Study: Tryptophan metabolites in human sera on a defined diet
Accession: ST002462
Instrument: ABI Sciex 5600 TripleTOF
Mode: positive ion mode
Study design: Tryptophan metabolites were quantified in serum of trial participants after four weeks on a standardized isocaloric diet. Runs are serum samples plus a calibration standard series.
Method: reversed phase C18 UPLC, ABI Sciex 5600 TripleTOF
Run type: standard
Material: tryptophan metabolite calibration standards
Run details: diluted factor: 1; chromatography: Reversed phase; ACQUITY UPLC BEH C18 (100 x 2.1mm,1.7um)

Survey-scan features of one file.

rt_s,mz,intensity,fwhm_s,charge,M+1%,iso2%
1072,300.183,2.4e2,30,-,-,-
1076,335.167,1.0e3,34,-,-,-
1076,124.976,9.5e2,32,-,-,-
1076,98.969,9.1e2,28,-,-,-
1076,415.326,5.3e2,37,-,-,-
1076,100.965,4.3e2,34,-,-,-
1076,69.999,3.7e2,11,-,-,-
1076,239.117,3.6e2,39,-,-,-
1076,313.185,3.5e2,37,-,-,-
1076,349.228,3.4e2,48,-,-,-
1076,84.003,2.9e2,18,-,-,-
1076,199.117,2.5e2,62,-,-,-
1076,383.344,2.4e2,30,-,-,-
1076,251.210,2.2e2,32,-,-,-
1081,399.350,2.2e2,14,-,-,-
1083,457.410,5.9e2,16,-,-,-
1083,349.225,2.8e2,21,-,-,-
1083,413.241,2.6e2,14,-,-,-
1083,220.206,2.4e2,16,-,-,-
1088,429.301,5.2e2,21,-,-,-
1088,301.178,3.0e2,25,-,-,-
1088,341.137,2.4e2,37,-,-,-
1106,436.400,3.2e2,16,-,-,-
1109,419.369,2.6e2,21,-,-,-
1113,413.320,7.4e3,14,1,25,-
1113,393.345,4.3e2,18,-,-,-
1113,261.161,3.1e2,39,-,-,-
1113,261.178,2.8e2,21,-,-,-
1113,385.360,2.5e2,32,-,-,-
1143,261.158,2.4e2,14,-,-,-
1145,279.192,3.4e2,14,-,-,-
1145,429.297,3.0e2,18,-,-,-
1148,335.167,5.7e2,16,-,-,-
1148,125.998,3.9e2,21,-,-,-
1148,261.163,3.4e2,11,-,-,-
1148,214.942,2.6e2,11,-,-,-
1148,349.228,2.3e2,21,-,-,-
1155,84.966,1.2e3,23,-,-,-
1155,126.973,5.5e2,21,-,-,-
1155,161.029,5.3e2,23,-,-,-
